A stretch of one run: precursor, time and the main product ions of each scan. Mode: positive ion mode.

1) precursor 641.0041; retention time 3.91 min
mz,intensity
167.0751,7
176.1522,7
213.1210,9
261.0482,8
300.9953,7
307.1653,7
347.0933,7
373.1892,13
389.1905,10
485.2478,7
540.0096,8
582.0015,11
602.0231,100
603.0176,14
604.0303,7
622.0219,8
637.9828,7
641.0091,26

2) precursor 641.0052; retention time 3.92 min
mz,intensity
106.0553,8
152.0389,7
175.0765,7
213.1230,11
221.0851,9
233.0826,8
237.0786,7
275.1670,8
286.0750,8
310.1850,7
380.9842,7
473.2299,11
525.3099,8
539.9901,7
582.0227,12
602.0275,100
603.0319,20
641.0038,18

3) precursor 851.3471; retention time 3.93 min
mz,intensity
116.0713,5
196.0615,6
213.1244,100
214.1269,14
220.1023,5
223.0763,5
236.0569,19
237.1540,4
264.0501,21
279.1334,4
296.0886,5
310.1724,4
328.1452,6
377.1412,10
377.1995,4
397.0592,4
585.6545,5
715.8536,5

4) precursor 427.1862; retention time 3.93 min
mz,intensity
178.0506,44
192.0655,16
234.1121,100
235.1144,14
266.0804,19
267.0832,6

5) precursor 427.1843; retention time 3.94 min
mz,intensity
166.0520,5
178.0510,51
192.0645,20
213.1219,5
218.0460,9
234.1123,100
235.1151,20
264.0646,5
266.0817,72
267.0855,25
268.0959,6

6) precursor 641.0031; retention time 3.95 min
mz,intensity
106.0755,14
136.1212,14
178.0436,13
185.8322,16
188.0192,14
228.1079,15
385.1504,13
389.1778,13
453.0227,14
453.1267,15
519.9954,14
525.3535,14
530.1934,14
602.0211,100
602.9946,15
603.0283,17
622.0435,14
623.2447,25

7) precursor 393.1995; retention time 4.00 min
mz,intensity
102.9714,9
112.0813,8
123.1213,8
145.0496,9
159.0784,11
178.0484,84
179.0539,14
189.1307,8
192.0659,18
202.1059,18
232.0665,10
232.0995,11
234.1117,100
235.1143,27
256.0662,8
285.0409,8
297.9848,11
391.2057,9

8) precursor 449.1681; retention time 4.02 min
mz,intensity
98.0573,5
117.0343,5
121.0999,4
136.0640,6
151.1130,5
177.0537,13
178.0633,6
202.0816,4
202.1042,6
258.0267,7
268.0919,7
269.1501,7
325.1049,5
329.1472,5
336.0829,100
337.0874,34
403.1556,5
449.1715,37

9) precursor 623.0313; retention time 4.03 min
mz,intensity
213.1233,32
268.0957,30
269.0992,6
289.9420,6
296.0910,7
331.9537,12
351.9599,8
393.9695,21
413.9763,16
415.9723,13
455.9860,20
457.9817,7
475.9938,22
477.9883,37
540.0060,100
541.0077,14
558.0172,32
623.0319,92

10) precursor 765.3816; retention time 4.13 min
mz,intensity
127.0772,8
147.0782,18
173.1136,6
213.1249,12
244.1280,100
245.1297,8
265.0974,7
268.0975,53
269.0952,7
296.0918,59
379.1515,6
381.1779,8
409.1783,22
410.1759,6
411.1056,7
516.1384,6
602.0138,7
722.9664,7

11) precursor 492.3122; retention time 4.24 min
mz,intensity
100.1152,13
114.1288,100
115.1362,17
126.0205,14
175.0731,11
201.1583,12
214.0892,14
219.1158,11
221.0816,27
233.1638,16
234.1711,11
247.1086,25
254.1934,13
261.1598,14
295.1094,13
388.2588,21
394.1752,15
429.2525,11

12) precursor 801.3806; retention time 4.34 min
mz,intensity
174.0571,5
191.0638,7
203.1374,6
208.0546,5
268.0988,10
300.1688,8
329.1376,6
393.2286,10
444.2232,6
487.2469,6
489.2473,9
506.3200,5
516.2584,5
526.8797,6
563.2030,6
681.1815,6
796.5079,7
801.3817,100

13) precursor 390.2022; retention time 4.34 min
mz,intensity
109.0713,11
149.0231,8
164.0988,7
182.0801,7
202.1151,8
222.1130,7
232.0952,8
241.1156,10
242.1060,8
258.1415,7
268.0965,100
269.1006,10
296.0895,17
297.1019,8
315.1953,8
319.1190,7
326.2647,9
347.1934,9

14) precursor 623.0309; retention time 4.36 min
mz,intensity
289.9430,6
331.9526,11
333.9506,4
351.9593,7
353.9554,4
373.9639,4
393.9708,20
413.9767,13
415.9729,12
455.9869,17
457.9824,6
475.9930,20
477.9890,37
478.9843,5
540.0056,98
541.0083,11
558.0171,33
623.0332,100

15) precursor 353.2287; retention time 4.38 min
mz,intensity
109.0696,8
123.1153,8
130.0638,6
138.1287,7
149.0726,6
176.0792,6
195.1101,7
197.0514,6
227.1343,10
229.1542,6
243.1801,7
246.9177,6
267.1033,8
277.0656,6
333.9511,6
335.2213,9
351.1963,8
353.2283,100

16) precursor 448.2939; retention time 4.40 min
mz,intensity
109.0665,4
124.1123,3
149.0534,4
155.0866,3
159.0807,5
162.1337,3
166.1650,5
214.0975,4
233.1290,4
235.1294,4
270.1534,3
336.1000,3
404.2827,4
417.2527,3
430.2817,5
431.2735,3
446.2847,6
448.2924,100

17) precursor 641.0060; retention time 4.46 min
mz,intensity
178.0557,19
250.0288,12
265.0883,11
268.0973,41
269.1006,21
277.1774,11
296.0913,46
297.0910,18
313.1111,15
325.0399,10
327.2099,10
352.0861,11
354.0800,11
392.0891,11
409.1783,16
418.1879,11
536.2382,11
602.0241,100

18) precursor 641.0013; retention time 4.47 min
mz,intensity
177.0529,19
179.0510,8
199.1167,10
213.1218,10
245.1155,7
247.1147,8
267.0808,7
268.0923,9
293.1356,8
296.0879,21
297.0967,12
410.1778,11
439.1587,8
582.0374,10
602.0272,100
603.0335,19
637.2731,7
640.9973,23

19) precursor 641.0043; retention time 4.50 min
mz,intensity
114.1306,10
140.0655,7
177.0581,37
250.1830,7
281.0938,9
285.1157,8
296.0848,18
370.9654,7
390.1986,8
397.2047,7
447.2104,7
458.2544,7
518.0074,13
577.7093,7
582.0286,12
602.0241,100
603.0306,29
623.0297,7

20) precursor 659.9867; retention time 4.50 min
mz,intensity
140.0613,8
145.0283,18
177.0555,100
178.0663,8
244.1255,8
291.0692,11
325.0936,8
326.0948,8
381.2046,7
391.1944,8
422.1851,8
439.1960,8
441.2011,8
466.9739,8
499.0826,7
561.9999,7
602.0314,20
641.0043,8

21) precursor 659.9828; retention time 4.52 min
mz,intensity
118.0403,7
145.0330,11
177.0547,100
178.0769,8
211.1290,7
216.1214,7
221.0268,11
241.1510,6
245.1049,6
293.0861,6
326.1079,8
329.2189,7
422.1552,7
472.1245,7
544.7463,6
565.7408,7
582.0153,9
602.0228,17

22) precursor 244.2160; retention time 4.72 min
mz,intensity
102.0917,51
109.0673,47
131.0632,51
151.0399,51
152.0232,52
159.0697,55
172.0694,80
184.0779,53
186.0898,57
197.1136,72
209.1600,100
228.2378,78

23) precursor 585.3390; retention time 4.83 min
mz,intensity
123.1162,23
159.0646,17
202.1067,30
216.1221,100
217.1271,11
228.1238,5
242.1375,5
324.2148,17
371.2144,34
372.2141,11
558.0203,7

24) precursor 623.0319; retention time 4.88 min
mz,intensity
269.9357,5
289.9415,7
331.9515,11
333.9486,4
351.9584,9
353.9556,5
393.9685,22
395.9653,5
413.9753,14
415.9702,15
455.9862,23
457.9810,8
475.9921,22
477.9875,37
540.0037,100
541.0068,11
558.0152,34
623.0306,86

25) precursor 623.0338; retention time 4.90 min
mz,intensity
289.9427,6
290.9283,4
331.9524,13
351.9587,10
353.9525,6
373.9636,4
393.9697,23
395.9640,5
413.9759,14
415.9719,13
455.9863,20
457.9825,6
475.9925,22
477.9882,39
540.0051,100
541.0074,12
558.0149,33
623.0317,95

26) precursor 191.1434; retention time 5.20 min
mz,intensity
103.0562,8
105.0725,6
107.0507,100
108.0508,8
121.0652,44
122.0697,5
135.0834,12
146.0728,5
149.0958,8
161.0956,5

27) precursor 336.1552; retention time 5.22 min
mz,intensity
105.0597,7
109.0702,6
124.1129,64
125.1144,5
135.0706,4
136.0534,100
138.0498,29
161.0219,5
251.1306,10
258.9243,6
261.8296,4
293.1115,6
331.2123,7
334.2043,6

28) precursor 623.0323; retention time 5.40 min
mz,intensity
289.9414,7
331.9529,11
351.9580,8
353.9540,4
393.9696,19
413.9757,15
415.9711,14
455.9866,19
457.9818,5
475.9922,20
477.9871,37
478.9895,5
540.0047,100
541.0076,12
558.0157,33
623.0312,96

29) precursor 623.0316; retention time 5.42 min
mz,intensity
269.9377,5
287.9452,4
289.9442,7
331.9523,14
351.9581,9
353.9542,5
393.9699,22
395.9648,5
413.9750,16
415.9710,13
455.9853,19
457.9807,7
475.9921,20
477.9879,39
540.0042,100
541.0069,13
558.0148,32
623.0309,94

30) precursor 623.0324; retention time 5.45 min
mz,intensity
287.9470,5
289.9427,7
291.9352,4
331.9522,11
333.9484,4
351.9582,8
353.9530,4
393.9686,20
413.9740,13
415.9688,12
455.9863,16
457.9785,5
475.9906,21
477.9867,36
540.0032,98
541.0071,10
558.0123,35
623.0269,100

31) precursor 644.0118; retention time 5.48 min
mz,intensity
218.1930,5
229.0749,5
263.1251,5
270.2762,6
282.2750,9
300.2824,11
318.2652,7
318.2981,31
319.1928,5
319.2995,6
331.1856,19
335.2171,100
336.2269,9
337.2311,25
340.2734,10
369.2170,5
602.0188,5
644.0140,12

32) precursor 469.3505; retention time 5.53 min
mz,intensity
161.1337,6
173.1338,7
187.1492,10
189.1721,6
201.1622,18
202.1057,8
205.1605,9
211.1029,6
215.1748,6
235.0692,6
236.1489,6
240.0991,7
241.1912,6
302.1209,6
388.9597,6
454.3365,5
467.3143,8
469.3516,100

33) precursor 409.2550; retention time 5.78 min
mz,intensity
137.0537,6
140.0437,6
169.0488,31
183.0678,14
211.0917,6
225.1087,8
241.0525,9
245.0459,6
269.1332,6
276.2307,7
280.1609,12
281.1349,100
282.1346,13
283.1492,6
321.1646,11
347.2518,6
368.2765,7
409.2543,12

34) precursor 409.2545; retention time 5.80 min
mz,intensity
123.1159,11
127.0329,7
147.1215,8
149.1234,6
157.0959,6
159.1218,6
169.0474,7
183.1087,6
225.1238,11
261.1479,6
281.1342,41
288.2442,7
293.1692,6
321.1650,100
322.1667,23
335.1939,7
362.3254,7
407.2662,6

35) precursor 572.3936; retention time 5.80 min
mz,intensity
101.0733,16
132.1006,17
133.1030,13
183.1480,42
197.1291,19
201.1591,47
211.1437,71
223.1489,11
225.1586,15
251.1423,10
253.1582,18
256.1277,100
271.1250,12
324.2248,58
325.2253,11
355.1978,63
369.2129,21
454.2562,18

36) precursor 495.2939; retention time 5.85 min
mz,intensity
97.1048,3
109.1058,2
120.0811,5
135.0819,3
154.9938,2
155.0101,3
159.1209,2
173.0249,7
184.0724,37
191.1151,2
257.1127,2
313.2715,21
314.2765,2
323.1429,2
326.2665,6
397.9328,2
467.3043,3
495.2946,100

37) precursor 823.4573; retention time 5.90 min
mz,intensity
128.0700,10
257.1119,100
258.1138,14
266.1458,5
284.1578,17
342.1974,20
369.2078,18
370.1943,95
371.1978,15
455.2466,46
456.2480,11

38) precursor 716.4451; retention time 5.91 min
mz,intensity
183.1484,7
201.1592,24
211.1444,13
257.1133,100
258.1169,10
284.1596,27
324.2267,34
325.2305,7
342.2028,16
356.1791,8
369.2127,71
370.1984,97
371.1989,14
409.2825,49
410.2844,9
455.2492,64
456.2525,15
692.4369,10

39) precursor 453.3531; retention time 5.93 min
mz,intensity
123.1175,3
257.1071,3
282.2790,12
313.2726,72
314.2789,11
335.1901,3
453.3538,100

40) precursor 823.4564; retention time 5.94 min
mz,intensity
211.1388,9
256.1281,68
257.1107,100
258.1136,14
270.1422,11
271.1282,10
327.2091,8
342.2033,7
359.1032,15
369.2150,48
370.1981,81
371.1893,7
371.2148,14
454.2634,13
455.2376,29
455.2703,14
456.2496,16
457.2531,7

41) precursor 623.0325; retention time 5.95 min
mz,intensity
289.9423,7
290.9276,5
331.9528,11
351.9602,8
393.9706,20
395.9647,4
413.9764,14
415.9714,13
455.9901,19
457.9850,6
475.9926,20
477.9891,36
478.9910,5
540.0052,89
541.0087,10
558.0157,30
559.0198,5
623.0323,100

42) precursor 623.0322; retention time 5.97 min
mz,intensity
289.9420,7
331.9520,11
351.9604,8
373.9653,5
393.9695,21
395.9660,6
413.9761,13
415.9714,14
455.9868,18
457.9836,6
475.9929,21
477.9889,39
478.9902,5
540.0062,100
541.0106,12
558.0164,34
559.0199,5
623.0317,95

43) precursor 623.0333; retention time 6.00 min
mz,intensity
211.1433,9
289.9413,6
324.2256,8
331.9524,11
351.9579,8
353.9533,6
393.9696,20
413.9762,14
415.9713,16
455.9868,21
457.9818,6
475.9914,21
477.9885,39
478.9872,4
540.0053,100
541.0096,12
558.0148,32
623.0316,93

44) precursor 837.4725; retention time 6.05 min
mz,intensity
142.0859,9
146.9818,9
257.1147,10
271.1281,100
272.1306,11
284.1629,8
356.2163,10
369.2125,14
370.2004,9
383.2250,6
384.2109,83
385.2166,21
386.2112,6
469.2644,46
470.2681,14
485.2638,15
543.2994,9
544.3365,17

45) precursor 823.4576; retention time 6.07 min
mz,intensity
128.0713,8
257.1122,98
258.1168,11
266.1494,4
284.1597,16
342.2029,22
343.1987,5
369.2122,16
370.1960,100
371.2011,19
372.2058,4
455.2503,56
456.2480,16

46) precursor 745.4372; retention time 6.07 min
mz,intensity
184.0797,19
215.1756,36
216.1749,12
235.1006,12
270.1451,23
271.1508,18
319.2253,37
320.2227,12
353.2089,12
370.1926,13
383.2236,23
384.2346,19
449.2297,24
452.3091,22
742.4302,35
742.9277,61
743.4320,48
745.4409,100

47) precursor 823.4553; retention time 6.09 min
mz,intensity
128.0721,5
257.1101,100
258.1168,12
284.1582,16
342.1998,12
343.2029,4
369.2112,17
370.1959,66
371.1973,16
455.2489,48
456.2461,7
509.3156,5

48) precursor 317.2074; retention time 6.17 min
mz,intensity
97.0716,7
119.0847,14
121.0644,6
133.0936,9
145.0396,7
154.0124,6
155.0845,6
188.0723,6
189.0452,8
202.0517,8
202.1041,15
210.0088,6
211.0634,7
218.0790,6
231.0936,6
235.0919,7
240.1204,6
317.2061,100

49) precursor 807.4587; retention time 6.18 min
mz,intensity
102.0536,7
128.0715,11
169.1002,6
207.0972,50
257.1122,97
258.1183,15
268.1642,26
317.2107,17
335.2219,17
342.2015,24
351.1787,7
353.2166,11
369.2012,6
370.1969,100
371.2006,29
372.1981,6
455.2500,46
456.2511,15

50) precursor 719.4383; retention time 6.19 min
mz,intensity
102.0575,12
184.0695,12
201.1605,32
202.1603,11
257.1135,84
258.1183,15
268.1668,13
317.2108,27
324.2242,16
342.2032,13
353.2203,25
370.1947,97
371.2003,24
384.2198,13
455.2479,100
456.2567,23
631.4155,60
632.4193,28

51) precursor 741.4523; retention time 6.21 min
mz,intensity
142.0889,14
215.1753,54
216.1748,8
257.1115,7
271.1278,100
272.1314,22
284.1588,7
356.2169,12
369.2108,9
370.1936,11
384.2125,85
385.2126,25
455.2480,9
469.2646,86
470.2664,23
471.2744,7
645.4323,66
646.4373,26

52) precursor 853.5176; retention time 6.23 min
mz,intensity
256.1281,24
296.1946,39
355.1953,58
356.2000,13
381.2455,38
440.2476,91
441.2508,22
442.2637,14
509.3083,19
568.3096,18
612.4061,100
613.4078,33
653.3603,60
654.3605,20
655.3725,13
724.3981,27
809.4558,38
810.4567,13

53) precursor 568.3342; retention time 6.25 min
mz,intensity
114.0901,11
142.0882,34
243.1355,5
271.1317,100
272.1303,19
300.2900,5
317.2071,13
384.2128,16
385.2121,8
565.6442,6

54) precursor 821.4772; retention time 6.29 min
mz,intensity
102.0560,5
142.0887,10
169.0975,5
268.1646,17
271.1283,100
272.1299,14
328.1867,4
353.2163,14
354.2178,4
356.2166,12
384.2116,82
385.2143,19
469.2652,38
470.2678,12

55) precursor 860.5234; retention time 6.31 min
mz,intensity
256.1288,26
296.1958,30
355.1964,57
356.2012,10
381.2476,31
382.2510,11
440.2495,100
441.2549,23
442.2638,22
509.3065,19
568.3082,20
612.4078,73
613.4116,25
666.4216,9
667.3777,55
668.3812,19
738.4177,13
823.4673,16

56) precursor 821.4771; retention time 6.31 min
mz,intensity
142.0848,9
169.0958,8
257.1129,13
268.1648,17
271.1274,100
272.1330,13
317.2079,4
328.1777,5
353.2238,6
356.2186,14
370.1960,12
384.2109,62
385.2149,18
455.2416,4
469.2630,41
470.2684,11

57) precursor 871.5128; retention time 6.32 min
mz,intensity
256.1255,28
296.2016,25
297.1983,12
355.1949,58
356.1997,24
375.3140,15
381.2428,17
440.2502,100
441.2547,24
568.3172,20
569.3091,12
634.3902,98
635.3917,41
648.3994,27
649.4012,14
667.3777,40
668.3734,15
823.4757,16

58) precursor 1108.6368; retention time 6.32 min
mz,intensity
239.1149,17
256.1310,30
257.1278,26
339.1894,21
355.1959,32
356.1955,18
376.1934,17
385.1829,19
440.2479,100
441.2558,20
568.3102,32
667.3785,90
668.3817,36
669.3861,20
738.4167,75
739.4240,18
823.4671,44
824.4703,20

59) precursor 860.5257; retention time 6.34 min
mz,intensity
256.1290,18
296.1967,24
355.1975,43
381.2490,34
440.2500,73
441.2530,19
442.2639,14
509.3087,16
568.3073,12
626.4243,100
627.4266,36
628.4327,9
653.3624,53
654.3660,17
666.4182,12
724.3993,19
809.4534,29
810.4574,15

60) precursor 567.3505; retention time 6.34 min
mz,intensity
101.0728,22
114.0931,12
142.0874,24
143.0879,6
197.1287,9
214.1550,16
242.1486,13
270.1448,100
271.1493,17
341.2177,9
383.2281,23
384.2284,5
564.6479,4
565.6354,5

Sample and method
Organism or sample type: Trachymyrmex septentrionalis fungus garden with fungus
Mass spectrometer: maXis
Study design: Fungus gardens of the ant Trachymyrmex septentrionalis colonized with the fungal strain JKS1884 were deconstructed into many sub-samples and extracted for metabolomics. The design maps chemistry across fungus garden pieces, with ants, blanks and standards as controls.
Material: fungus garden
Extract: dichloromethane-methanol 2:1
Method: C18 reverse phase, ESI positive, maXis Q-TOF
Strain: JKS1884
Dataset: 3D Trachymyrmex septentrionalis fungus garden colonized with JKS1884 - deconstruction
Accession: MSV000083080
